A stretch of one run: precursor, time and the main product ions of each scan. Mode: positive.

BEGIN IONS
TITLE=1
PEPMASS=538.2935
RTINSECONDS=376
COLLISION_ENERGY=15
69.0667 720
177.1639 218
243.0791 470
269.0905 306
306.1659 224
366.3352 251
464.1917 306
484.2470 273
501.3023 240
538.2940 999
END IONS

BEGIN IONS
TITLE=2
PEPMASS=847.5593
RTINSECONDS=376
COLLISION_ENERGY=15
110.0715 549
120.0815 672
136.0755 999
755.6267 549
779.7677 646
789.4847 552
824.5352 958
839.3299 728
840.3729 552
846.0505 716
END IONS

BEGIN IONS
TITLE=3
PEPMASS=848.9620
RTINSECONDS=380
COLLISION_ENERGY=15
120.0811 983
136.0770 759
547.2516 678
589.0779 595
595.2886 585
614.2821 626
747.7354 999
807.5667 787
822.0435 590
834.8142 632
END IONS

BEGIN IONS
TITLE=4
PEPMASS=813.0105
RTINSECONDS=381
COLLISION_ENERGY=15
86.0974 418
129.1052 214
136.0753 133
184.0735 999
187.1469 129
666.6747 157
721.8595 168
759.1153 133
800.4291 147
801.0352 147
END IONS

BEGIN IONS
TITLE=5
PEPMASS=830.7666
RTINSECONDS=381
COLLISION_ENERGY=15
86.0980 60
184.0736 999
624.5009 49
627.5399 51
644.1530 59
645.8530 54
646.4819 145
647.4993 56
648.5040 50
745.6749 53
END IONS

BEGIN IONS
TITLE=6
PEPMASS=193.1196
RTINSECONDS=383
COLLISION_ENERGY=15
51.9225 348
58.0446 245
62.0779 999
63.9732 279
64.9206 294
70.0572 259
73.0459 646
81.0838 264
84.9253 449
88.9788 374
END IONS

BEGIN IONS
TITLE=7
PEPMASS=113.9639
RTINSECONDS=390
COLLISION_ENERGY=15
75.5955 999
END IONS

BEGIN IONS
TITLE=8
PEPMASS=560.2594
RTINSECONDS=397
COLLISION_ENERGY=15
518.2207 40
518.2327 8
519.2182 9
519.2313 8
520.2180 6
542.2405 8
542.2510 10
554.2222 7
560.2599 999
END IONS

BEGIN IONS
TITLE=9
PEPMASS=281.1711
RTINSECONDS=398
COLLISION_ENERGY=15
95.0908 718
128.0616 833
139.0096 777
160.0756 999
180.0936 814
195.1163 759
196.1201 979
219.1092 666
258.0569 721
279.0980 777
END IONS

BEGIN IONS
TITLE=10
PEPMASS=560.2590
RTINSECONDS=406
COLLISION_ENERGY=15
171.1202 70
199.1511 65
424.8974 84
428.2783 56
473.1152 60
494.7449 90
499.0737 69
531.1738 59
556.3127 56
560.2579 999
END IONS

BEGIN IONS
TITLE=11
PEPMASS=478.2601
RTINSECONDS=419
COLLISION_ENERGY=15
105.0696 720
126.0236 622
133.0990 376
159.1158 999
175.1100 360
185.1322 356
223.1491 336
307.2385 360
460.2479 380
478.2585 781
END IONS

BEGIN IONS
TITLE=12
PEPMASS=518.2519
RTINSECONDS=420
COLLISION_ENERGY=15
133.9862 242
148.0022 707
148.0070 260
337.2704 298
393.2398 380
394.2456 320
435.2008 264
456.3062 520
518.2470 999
518.2576 547
END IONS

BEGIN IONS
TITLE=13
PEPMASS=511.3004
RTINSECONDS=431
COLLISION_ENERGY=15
126.0204 62
167.0908 67
199.1506 57
282.0570 54
312.2456 59
335.2300 57
377.3186 69
478.2615 74
484.1908 56
511.3012 999
END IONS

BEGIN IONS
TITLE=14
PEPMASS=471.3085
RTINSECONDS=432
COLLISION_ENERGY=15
107.0849 262
119.0839 265
145.1021 315
147.1193 393
157.1020 318
159.1165 355
197.1338 409
407.2909 296
431.2791 486
471.3050 999
END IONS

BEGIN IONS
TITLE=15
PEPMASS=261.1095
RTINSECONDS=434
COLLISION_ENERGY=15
101.8705 504
136.9304 141
145.0656 154
147.1153 199
151.9218 289
181.9390 141
205.1598 257
206.1122 218
221.1147 966
250.0763 999
END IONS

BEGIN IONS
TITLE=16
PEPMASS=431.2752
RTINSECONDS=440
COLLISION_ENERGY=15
107.0855 272
165.0103 333
171.1190 623
175.1495 430
183.1177 551
235.0545 248
289.2184 466
367.1854 267
379.2190 291
431.2718 999
END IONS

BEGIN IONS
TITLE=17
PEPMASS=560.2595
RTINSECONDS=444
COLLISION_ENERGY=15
419.7219 5
500.2090 8
501.2128 5
520.2156 6
542.2469 57
543.2552 15
560.2600 999
END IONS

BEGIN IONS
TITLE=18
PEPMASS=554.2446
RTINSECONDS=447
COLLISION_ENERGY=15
125.0404 21
500.2120 380
501.2155 168
502.2085 31
513.3099 26
518.2247 167
519.2242 92
536.2318 406
537.2376 98
554.2431 999
END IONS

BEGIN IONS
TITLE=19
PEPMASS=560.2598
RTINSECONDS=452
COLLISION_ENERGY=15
184.0744 32
509.1842 5
518.2172 7
542.2397 13
542.2500 34
543.2473 6
543.2593 6
543.8331 6
544.8746 7
560.2600 999
END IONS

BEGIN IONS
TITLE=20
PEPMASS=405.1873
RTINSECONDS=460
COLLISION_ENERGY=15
119.0846 123
133.1047 158
177.9244 136
179.1407 359
189.0549 156
190.9134 183
264.2619 130
277.1216 190
325.6618 136
405.1833 999
END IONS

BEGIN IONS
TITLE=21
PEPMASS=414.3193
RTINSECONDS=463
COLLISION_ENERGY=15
70.9726 62
85.0280 121
91.0554 65
144.0988 88
152.9878 68
238.1599 74
264.2041 68
355.0390 62
381.3121 86
414.3185 999
END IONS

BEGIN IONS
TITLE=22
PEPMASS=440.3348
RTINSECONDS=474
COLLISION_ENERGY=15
129.0712 438
161.0951 302
184.1223 345
185.0596 308
215.1383 296
253.1312 999
265.1158 296
307.2038 327
320.1414 345
377.8000 314
END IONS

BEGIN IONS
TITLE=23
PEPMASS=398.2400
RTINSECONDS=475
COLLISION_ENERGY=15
398.2399 999
END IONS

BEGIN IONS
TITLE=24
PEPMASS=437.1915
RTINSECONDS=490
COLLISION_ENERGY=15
119.0855 49
166.0732 26
187.0206 31
187.1066 23
205.1597 25
243.1699 25
285.1896 32
303.1200 34
331.1628 25
437.1928 999
END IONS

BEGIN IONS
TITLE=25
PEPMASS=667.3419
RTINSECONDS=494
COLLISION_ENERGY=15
184.0716 930
184.0770 501
283.0146 414
286.9849 624
286.9932 385
345.1649 384
509.2977 377
569.3357 594
571.3378 999
571.3638 381
END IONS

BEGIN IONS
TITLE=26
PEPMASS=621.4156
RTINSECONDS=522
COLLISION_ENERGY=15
621.4153 999
END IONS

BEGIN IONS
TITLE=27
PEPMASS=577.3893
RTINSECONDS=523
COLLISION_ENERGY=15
184.0730 14
577.3893 999
END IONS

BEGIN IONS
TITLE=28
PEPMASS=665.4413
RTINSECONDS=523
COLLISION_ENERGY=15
286.9889 6
665.4414 999
END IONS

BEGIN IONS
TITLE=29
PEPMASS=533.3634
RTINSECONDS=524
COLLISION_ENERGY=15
533.3638 999
END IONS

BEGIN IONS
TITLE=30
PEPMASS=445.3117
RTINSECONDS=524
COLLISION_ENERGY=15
445.3120 999
END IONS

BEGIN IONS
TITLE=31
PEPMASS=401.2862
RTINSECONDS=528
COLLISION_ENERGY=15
401.2861 999
END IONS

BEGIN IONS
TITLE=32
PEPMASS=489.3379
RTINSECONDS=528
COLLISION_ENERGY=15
86.0973 5
489.3374 999
END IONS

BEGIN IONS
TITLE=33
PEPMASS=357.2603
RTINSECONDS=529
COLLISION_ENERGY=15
91.0547 21
97.0315 8
184.0744 9
194.9579 7
203.0997 10
223.0045 8
230.0586 8
251.8504 9
324.1049 9
357.2606 999
END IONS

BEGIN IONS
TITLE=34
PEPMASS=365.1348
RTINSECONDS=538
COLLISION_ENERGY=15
91.0547 999
135.1170 851
177.1665 574
177.1766 537
185.0966 611
199.0727 851
231.2115 870
246.1071 666
348.1916 592
349.2524 814
END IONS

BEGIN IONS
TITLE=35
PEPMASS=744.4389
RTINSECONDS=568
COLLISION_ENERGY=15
124.9998 82
184.0731 999
602.5170 254
603.5306 487
604.5358 268
605.5487 83
621.4753 123
621.4863 301
622.4832 121
744.4444 90
END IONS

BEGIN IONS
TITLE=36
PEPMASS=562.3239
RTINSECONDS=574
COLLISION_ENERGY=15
60.0806 17
86.0956 77
104.1069 899
105.1117 93
503.2511 999
504.2527 361
505.2425 43
505.2549 102
506.2563 28
562.3239 956
END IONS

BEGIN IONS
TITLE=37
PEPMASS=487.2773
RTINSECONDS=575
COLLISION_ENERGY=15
91.0526 8
146.9799 29
146.9850 27
176.9939 7
341.3040 194
342.3044 41
363.2836 10
443.2411 8
443.2513 17
487.2774 999
END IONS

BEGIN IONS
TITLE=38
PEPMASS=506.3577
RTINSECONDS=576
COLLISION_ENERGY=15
86.0975 67
106.9892 59
124.9988 101
163.0123 41
163.0177 78
447.2851 132
448.2890 34
462.2646 115
463.2657 57
506.3582 999
END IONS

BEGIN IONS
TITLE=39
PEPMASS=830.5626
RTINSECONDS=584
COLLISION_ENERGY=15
86.0964 62
146.9823 107
184.0729 430
647.4960 999
648.4984 498
649.5157 74
771.4875 467
772.4869 193
772.5049 73
830.5602 943
END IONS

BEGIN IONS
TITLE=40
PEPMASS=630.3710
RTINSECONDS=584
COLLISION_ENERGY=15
146.9818 44
184.0727 107
425.3245 90
447.3058 999
448.3100 251
469.2657 89
571.2976 620
572.3026 214
573.3046 65
630.3710 506
END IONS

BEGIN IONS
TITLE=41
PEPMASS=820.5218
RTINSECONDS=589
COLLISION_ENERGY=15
86.0965 51
124.9995 19
184.0732 419
185.0754 19
637.4551 71
638.4656 21
761.4497 606
762.4503 245
763.4514 67
820.5222 999
END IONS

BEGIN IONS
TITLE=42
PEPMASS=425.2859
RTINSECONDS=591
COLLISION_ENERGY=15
425.2856 999
END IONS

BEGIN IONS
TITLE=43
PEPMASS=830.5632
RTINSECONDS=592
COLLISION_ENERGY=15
146.9826 55
184.0699 64
184.0742 199
647.4977 648
648.4994 317
649.5042 57
771.4894 390
772.4933 177
773.4890 40
830.5622 999
END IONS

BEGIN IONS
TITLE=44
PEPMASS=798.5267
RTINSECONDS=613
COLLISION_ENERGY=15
162.9549 76
184.0732 627
614.4579 137
737.4433 106
738.4324 113
738.4547 999
739.4512 625
796.5201 214
798.5179 830
798.5346 678
END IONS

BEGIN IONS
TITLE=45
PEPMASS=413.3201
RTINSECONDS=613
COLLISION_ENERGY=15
116.0735 133
119.0841 252
166.0626 126
189.1317 170
234.0661 170
281.3006 111
286.2501 333
356.2024 378
357.2344 237
413.3233 999
END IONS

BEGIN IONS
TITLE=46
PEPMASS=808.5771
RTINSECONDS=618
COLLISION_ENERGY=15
146.9823 101
184.0726 931
602.5203 197
603.5219 108
623.4971 96
624.5032 439
625.5129 317
748.4924 384
749.5011 295
808.5732 999
END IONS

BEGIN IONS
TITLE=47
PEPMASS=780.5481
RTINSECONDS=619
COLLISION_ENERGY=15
146.9818 77
575.5010 143
576.5041 57
597.4828 462
598.4856 206
599.4895 40
721.4739 359
722.4775 159
723.4827 39
780.5479 999
END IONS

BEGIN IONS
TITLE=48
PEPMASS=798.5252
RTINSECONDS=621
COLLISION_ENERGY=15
86.0959 47
184.0735 183
737.4396 83
737.4570 54
738.4520 868
739.4492 531
740.4464 78
740.4609 126
796.5210 160
798.5258 999
END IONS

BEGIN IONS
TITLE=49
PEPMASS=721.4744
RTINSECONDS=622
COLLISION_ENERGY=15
146.9825 334
146.9879 75
204.1825 81
539.3624 111
575.4937 204
575.5113 241
597.4840 999
598.4872 527
721.4700 502
721.4824 360
END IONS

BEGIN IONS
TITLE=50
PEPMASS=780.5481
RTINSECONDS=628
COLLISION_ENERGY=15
146.9814 81
184.0737 105
575.4998 167
576.5034 97
597.4822 517
598.4861 184
599.4930 40
721.4753 351
722.4782 169
780.5469 999
END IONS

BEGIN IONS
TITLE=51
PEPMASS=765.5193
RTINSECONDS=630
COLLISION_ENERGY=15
184.0692 135
184.0738 442
339.2900 336
341.3008 170
623.5087 192
625.5159 999
626.5205 374
627.5264 620
765.5100 301
765.5289 217
END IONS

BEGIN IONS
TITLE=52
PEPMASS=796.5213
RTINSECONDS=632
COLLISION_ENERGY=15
86.0957 64
125.0005 54
184.0738 530
737.4442 450
737.4606 115
738.4528 278
739.4453 66
739.4664 54
764.5221 59
796.5214 999
END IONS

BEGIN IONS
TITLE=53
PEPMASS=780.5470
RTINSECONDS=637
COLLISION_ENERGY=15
146.9822 89
184.0730 161
575.5035 156
576.4968 35
597.4828 474
598.4854 201
599.4924 58
721.4741 433
722.4756 197
780.5466 999
END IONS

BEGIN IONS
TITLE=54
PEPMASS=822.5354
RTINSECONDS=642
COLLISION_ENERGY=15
86.0957 96
184.0723 469
622.4418 106
763.4479 224
763.4626 198
763.4789 118
764.4639 200
766.4849 84
807.4913 90
822.5350 999
END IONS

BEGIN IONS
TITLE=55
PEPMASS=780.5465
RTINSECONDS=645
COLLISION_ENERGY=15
86.0963 70
184.0733 441
575.4961 77
597.4833 418
597.4966 102
598.4842 139
721.4609 83
721.4742 327
722.4777 126
780.5477 999
END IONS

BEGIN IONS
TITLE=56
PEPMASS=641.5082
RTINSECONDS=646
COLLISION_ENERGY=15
244.7550 17
269.2125 15
281.9152 14
308.2937 19
309.1352 21
359.2574 13
399.1248 31
582.5343 20
584.3686 34
641.5071 999
END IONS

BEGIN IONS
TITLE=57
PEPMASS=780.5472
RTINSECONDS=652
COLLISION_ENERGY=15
86.0976 81
184.0743 332
575.4963 231
597.4822 456
598.4882 175
599.4890 69
721.4720 350
722.4778 172
723.4827 113
780.5457 999
END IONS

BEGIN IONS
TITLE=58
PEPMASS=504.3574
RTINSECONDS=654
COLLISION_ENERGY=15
81.0702 257
179.0595 270
236.0550 364
247.1784 486
340.2643 203
347.1765 999
378.6820 216
393.3214 459
403.2395 405
437.1965 283
END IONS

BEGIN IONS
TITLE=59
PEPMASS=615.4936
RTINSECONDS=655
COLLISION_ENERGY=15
204.8121 23
335.2564 16
353.9374 27
359.2530 17
360.2603 21
400.3658 16
499.3197 25
578.2794 18
598.0008 31
615.4929 999
END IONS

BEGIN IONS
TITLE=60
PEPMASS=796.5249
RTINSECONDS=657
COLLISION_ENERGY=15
125.0008 106
184.0745 999
185.0756 103
673.5039 131
673.5198 94
674.5179 107
737.4371 193
737.4545 394
738.4526 116
796.5214 345
END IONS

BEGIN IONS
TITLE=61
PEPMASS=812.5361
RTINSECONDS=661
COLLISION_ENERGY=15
184.0738 542
541.3836 999
542.3882 361
629.4706 673
630.4706 273
665.3757 523
724.4471 797
724.4600 239
725.4548 390
812.5340 693
END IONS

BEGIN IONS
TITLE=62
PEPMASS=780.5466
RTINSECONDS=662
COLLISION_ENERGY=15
86.0947 137
184.0659 120
184.0723 659
575.5013 267
597.4797 458
598.4788 247
721.4727 323
722.4697 133
722.4886 179
780.5457 999
END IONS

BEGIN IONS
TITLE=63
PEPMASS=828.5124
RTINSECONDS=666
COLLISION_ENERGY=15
184.0737 243
334.0868 117
681.3470 292
740.4191 201
751.4321 145
769.4171 94
769.4338 207
769.4584 112
770.4437 172
828.5104 999
END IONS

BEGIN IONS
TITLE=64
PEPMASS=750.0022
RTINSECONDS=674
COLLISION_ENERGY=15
184.0777 482
271.2228 785
353.2552 464
429.9318 678
611.4206 464
625.3525 518
646.9688 660
716.4612 892
716.9330 535
717.4617 999
END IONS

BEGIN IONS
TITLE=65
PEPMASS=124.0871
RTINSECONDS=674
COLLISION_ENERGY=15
83.0608 999
124.0834 902
END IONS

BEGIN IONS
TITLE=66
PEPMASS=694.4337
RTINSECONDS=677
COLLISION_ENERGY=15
81.0700 271
252.8961 322
253.0161 288
269.2301 550
301.1559 313
327.2336 601
518.4379 254
543.8066 254
635.1161 313
694.4393 999
END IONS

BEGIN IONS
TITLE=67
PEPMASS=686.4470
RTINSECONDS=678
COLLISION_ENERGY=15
415.6576 654
433.2917 999
438.3217 999
448.3153 568
492.5057 740
515.5360 568
540.4532 568
643.4158 568
643.9309 861
686.4384 568
END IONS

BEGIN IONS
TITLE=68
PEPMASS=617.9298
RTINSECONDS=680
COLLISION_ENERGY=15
86.0971 914
107.0494 850
184.0732 510
265.2728 808
298.3521 425
333.1868 510
343.1432 808
565.1589 680
585.0753 595
614.8126 999
END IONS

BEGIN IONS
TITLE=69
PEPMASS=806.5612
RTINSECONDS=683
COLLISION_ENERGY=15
86.0952 143
146.9836 98
184.0721 212
623.4900 274
623.5027 177
624.5047 155
747.4761 103
747.4883 124
748.4924 124
806.5657 999
END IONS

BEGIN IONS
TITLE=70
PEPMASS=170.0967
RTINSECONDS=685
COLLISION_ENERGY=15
93.0599 358
156.0723 251
157.1745 954
168.0813 373
170.0954 999
END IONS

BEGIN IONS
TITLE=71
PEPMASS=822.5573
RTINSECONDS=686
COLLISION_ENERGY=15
86.0961 199
124.9983 102
184.0725 999
185.0770 188
432.2633 69
437.4622 72
498.7921 90
764.5874 70
822.5549 194
822.5682 128
END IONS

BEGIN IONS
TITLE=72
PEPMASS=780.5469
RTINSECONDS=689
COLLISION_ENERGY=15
124.9994 120
184.0733 999
185.0778 295
435.4156 173
488.3096 142
575.5023 101
583.3538 139
597.4880 218
755.5399 103
780.5490 510
END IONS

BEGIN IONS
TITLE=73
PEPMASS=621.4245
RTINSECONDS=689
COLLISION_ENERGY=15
104.0863 113
184.0734 185
197.0275 99
209.1796 103
349.1286 110
404.0953 99
549.7843 106
595.5343 120
619.7331 113
621.4263 999
END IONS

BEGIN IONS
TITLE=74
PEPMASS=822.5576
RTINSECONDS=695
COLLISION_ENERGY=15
86.0980 110
87.1010 53
124.9963 50
184.0725 999
185.0752 63
640.4949 109
642.4586 117
764.6131 59
804.5633 53
822.5575 179
END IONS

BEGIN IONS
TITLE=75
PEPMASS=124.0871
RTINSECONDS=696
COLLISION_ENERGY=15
55.0006 185
62.9073 266
81.9223 232
92.0555 202
93.8559 169
98.8626 339
103.1381 452
118.0985 226
124.0854 999
124.0904 131
END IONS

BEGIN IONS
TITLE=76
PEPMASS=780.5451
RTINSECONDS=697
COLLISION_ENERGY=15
124.9997 82
184.0725 999
313.2757 65
502.3210 74
597.4805 265
598.4869 168
599.4978 82
721.4738 138
722.4700 82
780.5463 574
END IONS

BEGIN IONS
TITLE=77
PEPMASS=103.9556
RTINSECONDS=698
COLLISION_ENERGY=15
84.7259 999
85.7887 999
END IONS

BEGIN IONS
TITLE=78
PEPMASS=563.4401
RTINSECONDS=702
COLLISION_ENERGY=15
117.0894 20
159.1179 30
379.7055 39
395.0838 34
536.4715 38
563.4409 999
END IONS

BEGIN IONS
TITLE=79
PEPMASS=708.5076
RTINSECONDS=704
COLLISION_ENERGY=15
383.1393 237
439.2023 421
495.2628 999
496.2661 356
551.3246 524
552.3284 225
607.3864 537
608.3903 273
663.4500 701
664.4526 269
END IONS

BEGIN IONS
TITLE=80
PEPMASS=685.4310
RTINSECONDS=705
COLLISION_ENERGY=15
95.0850 13
184.0717 8
592.8329 13
627.2368 9
637.1535 10
665.7023 9
667.0510 9
672.9786 9
675.1822 13
685.4318 999
END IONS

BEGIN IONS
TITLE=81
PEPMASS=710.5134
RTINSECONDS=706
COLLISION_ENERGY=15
439.2020 354
440.2000 195
495.2676 260
496.2649 999
497.2711 331
552.3260 528
608.3911 782
609.3915 287
664.4542 850
665.4583 340
END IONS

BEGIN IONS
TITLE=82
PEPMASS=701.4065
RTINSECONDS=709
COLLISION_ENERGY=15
184.0750 78
327.0812 44
379.3411 37
439.2021 48
495.2658 69
551.3343 79
599.4983 48
631.2769 53
663.4507 34
701.4077 999
END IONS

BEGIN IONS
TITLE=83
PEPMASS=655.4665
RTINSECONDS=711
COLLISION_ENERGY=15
131.0843 129
267.2761 207
317.2083 232
358.3588 258
499.2387 999
500.2362 201
555.2947 474
555.3082 146
612.3611 418
655.4673 485
END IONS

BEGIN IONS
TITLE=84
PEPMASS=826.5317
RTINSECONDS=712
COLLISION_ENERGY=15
146.9828 54
184.0722 322
184.0771 73
621.4869 102
643.4644 511
644.4680 240
645.4847 51
767.4587 365
768.4603 156
826.5315 999
END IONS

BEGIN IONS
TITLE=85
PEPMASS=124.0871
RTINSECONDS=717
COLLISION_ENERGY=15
83.0605 999
END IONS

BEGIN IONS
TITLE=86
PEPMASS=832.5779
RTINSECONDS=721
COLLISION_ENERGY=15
86.0963 71
124.9997 106
184.0736 999
185.0756 125
649.5148 387
650.5211 147
651.5218 58
773.4920 61
773.5137 252
832.5774 768
END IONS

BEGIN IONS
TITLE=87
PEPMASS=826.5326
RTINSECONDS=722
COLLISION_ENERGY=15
86.0959 204
184.0738 634
643.4661 999
644.4698 552
645.4813 284
767.4573 599
767.4704 208
768.4603 513
826.5288 630
826.5440 658
END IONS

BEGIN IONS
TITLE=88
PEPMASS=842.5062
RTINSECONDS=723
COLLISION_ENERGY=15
86.0964 205
184.0724 658
661.4810 279
783.4212 450
783.4446 564
784.4385 250
785.4655 184
786.4696 169
832.5778 140
842.5002 999
END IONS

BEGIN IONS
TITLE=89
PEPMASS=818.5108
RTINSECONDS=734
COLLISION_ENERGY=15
124.9958 118
184.0698 359
184.0740 999
597.4842 137
638.4742 147
759.4208 342
759.4375 563
761.4402 415
810.6009 115
818.5091 726
END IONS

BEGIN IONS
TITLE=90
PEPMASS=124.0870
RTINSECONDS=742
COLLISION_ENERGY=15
60.9173 999
107.0596 470
124.0838 412
124.0894 558
END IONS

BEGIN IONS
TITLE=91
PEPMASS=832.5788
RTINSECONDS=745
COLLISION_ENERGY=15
86.0970 115
184.0731 676
185.0799 97
649.5145 612
650.5184 148
651.5245 97
773.5136 270
774.5043 181
775.5158 66
832.5781 999
END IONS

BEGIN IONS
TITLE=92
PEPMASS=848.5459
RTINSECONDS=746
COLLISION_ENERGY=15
184.0733 72
337.2720 64
503.7076 55
513.2252 48
782.5585 67
789.2669 57
789.4622 84
789.4843 275
790.4869 60
848.5550 999
END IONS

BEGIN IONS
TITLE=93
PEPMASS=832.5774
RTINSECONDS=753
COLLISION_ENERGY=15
184.0694 346
184.0739 627
185.0777 69
649.5051 270
649.5183 287
650.5188 212
651.5245 133
773.5052 338
774.5078 124
832.5774 999
END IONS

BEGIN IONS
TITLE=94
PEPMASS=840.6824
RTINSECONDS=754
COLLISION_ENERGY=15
184.0694 999
197.0826 849
231.1014 689
657.4889 445
657.5038 445
769.4626 525
776.4655 586
781.4778 749
785.4406 827
832.5882 465
END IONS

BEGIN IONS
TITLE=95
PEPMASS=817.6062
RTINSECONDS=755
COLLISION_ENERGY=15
86.0950 45
141.0501 31
184.0723 185
759.4343 226
760.4286 75
760.4496 34
761.4258 25
761.4460 37
802.5337 33
817.6066 999
END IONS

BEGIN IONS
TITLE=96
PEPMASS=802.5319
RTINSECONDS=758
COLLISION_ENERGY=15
86.0965 65
146.9820 142
184.0739 636
619.4669 686
620.4722 246
621.4794 173
743.4586 396
744.4656 162
746.4776 84
802.5316 999
END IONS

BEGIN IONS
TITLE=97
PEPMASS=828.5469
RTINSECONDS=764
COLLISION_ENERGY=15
146.9818 65
184.0732 107
623.4989 96
645.4821 734
646.4833 349
647.4880 95
769.4736 436
770.4776 250
771.4699 43
828.5458 999
END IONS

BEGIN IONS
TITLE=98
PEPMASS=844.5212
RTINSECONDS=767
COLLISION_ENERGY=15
623.5034 25
661.4492 44
661.4659 48
662.4609 32
785.4460 500
785.4595 135
786.4363 61
786.4539 254
787.4539 110
844.5208 999
END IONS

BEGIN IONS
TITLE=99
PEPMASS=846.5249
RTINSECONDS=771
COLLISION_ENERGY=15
785.4351 123
785.4532 184
786.4465 666
786.4652 340
787.4518 620
788.4451 196
788.4597 201
789.4698 249
844.5089 125
846.5200 999
END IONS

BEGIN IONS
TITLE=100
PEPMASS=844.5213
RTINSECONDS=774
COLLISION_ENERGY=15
184.0722 26
623.4980 24
661.4479 59
661.4603 60
662.4596 31
663.4622 20
785.4471 651
786.4492 301
787.4512 127
844.5206 999
END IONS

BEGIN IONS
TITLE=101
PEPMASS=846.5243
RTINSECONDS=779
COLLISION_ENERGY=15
487.4362 78
662.4565 94
785.4470 178
786.4526 999
787.4520 597
788.4484 114
790.4777 110
844.5225 223
846.5163 863
846.5352 492
END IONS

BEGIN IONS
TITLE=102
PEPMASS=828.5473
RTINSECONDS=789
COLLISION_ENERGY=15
146.9820 76
441.2330 37
623.4932 84
645.4815 760
646.4849 363
647.4899 56
769.4737 425
770.4759 192
771.4792 78
828.5471 999
END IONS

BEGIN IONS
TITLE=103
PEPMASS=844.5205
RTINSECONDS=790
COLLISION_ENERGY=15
86.0962 25
661.4575 27
662.4584 60
663.4610 35
785.4490 639
786.4399 112
786.4581 180
787.4476 69
787.4724 33
844.5186 999
END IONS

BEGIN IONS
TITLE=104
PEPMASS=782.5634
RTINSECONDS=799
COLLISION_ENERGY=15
146.9820 93
184.0736 686
577.5156 182
578.5121 77
599.4945 285
599.5074 106
600.4994 165
723.4880 296
724.4909 145
782.5630 999
END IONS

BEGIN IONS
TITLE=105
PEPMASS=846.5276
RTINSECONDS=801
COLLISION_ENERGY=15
778.5316 198
779.5427 88
785.4543 119
786.4525 661
787.4564 603
788.4549 114
788.4756 74
789.4673 92
844.5177 85
846.5322 999
END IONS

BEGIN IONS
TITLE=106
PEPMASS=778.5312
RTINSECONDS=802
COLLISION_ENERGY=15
86.0972 94
146.9817 120
184.0734 558
573.4836 109
595.4653 616
596.4661 135
719.4577 280
719.4723 92
720.4595 219
778.5311 999
END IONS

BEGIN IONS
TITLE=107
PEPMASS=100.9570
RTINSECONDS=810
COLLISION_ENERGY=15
55.7392 361
56.4487 404
56.6504 957
70.4613 392
71.1127 468
72.2670 999
78.8963 404
80.7516 351
81.0287 380
94.2064 595
END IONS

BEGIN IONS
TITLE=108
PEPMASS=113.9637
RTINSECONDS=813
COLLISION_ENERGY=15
56.0460 999
58.9458 753
59.9296 382
68.0393 461
68.0822 968
78.1004 415
84.9287 353
86.9858 630
89.0662 353
91.9126 383
END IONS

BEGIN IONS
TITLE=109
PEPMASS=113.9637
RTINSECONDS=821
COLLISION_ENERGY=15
60.9239 348
61.9664 369
72.0340 434
77.0267 517
77.0545 434
82.0846 585
92.9674 869
102.0204 348
103.8803 890
111.9072 999
END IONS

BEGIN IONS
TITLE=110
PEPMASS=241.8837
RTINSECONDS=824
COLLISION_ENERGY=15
113.9612 490
139.8669 418
141.8952 393
142.8716 499
142.8780 361
161.9217 685
169.8892 709
172.8630 999
173.8631 465
236.8601 383
END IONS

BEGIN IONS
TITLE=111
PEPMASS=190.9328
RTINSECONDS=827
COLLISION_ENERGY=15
72.9381 624
106.9198 624
107.0484 803
112.0589 534
132.9018 518
134.8940 999
135.0470 654
135.1138 624
151.0230 874
151.0572 696
END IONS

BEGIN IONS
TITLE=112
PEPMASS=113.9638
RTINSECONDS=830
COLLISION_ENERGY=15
64.0237 263
66.9115 642
71.9080 683
74.9372 263
88.0033 648
89.9328 368
108.0036 245
113.9647 999
END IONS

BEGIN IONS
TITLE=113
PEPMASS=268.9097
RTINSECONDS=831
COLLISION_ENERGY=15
132.9038 732
155.8593 999
169.8692 574
185.8819 435
192.9351 396
197.8905 406
210.8795 969
210.9175 514
214.8505 376
259.0550 386
END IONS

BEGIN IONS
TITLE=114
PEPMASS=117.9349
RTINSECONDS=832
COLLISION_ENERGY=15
118.0871 999
END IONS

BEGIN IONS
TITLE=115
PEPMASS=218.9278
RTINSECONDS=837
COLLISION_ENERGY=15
120.9509 233
133.9139 567
138.9624 608
143.0727 325
151.9220 575
159.0957 250
169.9387 999
189.0699 233
201.0451 341
209.8694 308
END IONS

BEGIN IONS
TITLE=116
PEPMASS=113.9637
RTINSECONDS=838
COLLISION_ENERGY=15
61.0707 724
63.8961 924
70.9922 674
81.0138 924
82.0806 824
86.9343 919
90.9554 599
98.9461 649
107.0556 999
108.0008 475
END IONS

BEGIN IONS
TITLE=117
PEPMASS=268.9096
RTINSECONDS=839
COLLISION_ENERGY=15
97.9691 999
113.9653 392
132.9048 529
155.8593 430
156.8624 313
192.8795 408
210.8808 920
214.8838 382
231.8150 460
264.7981 401
END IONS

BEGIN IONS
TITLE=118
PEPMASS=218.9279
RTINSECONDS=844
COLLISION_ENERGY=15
74.9377 999
130.9249 337
132.9062 726
133.9126 428
138.9392 337
150.9332 441
163.1655 454
168.9288 311
195.9349 324
216.0824 739
END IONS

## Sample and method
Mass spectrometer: Waters SYNAPT G2-S
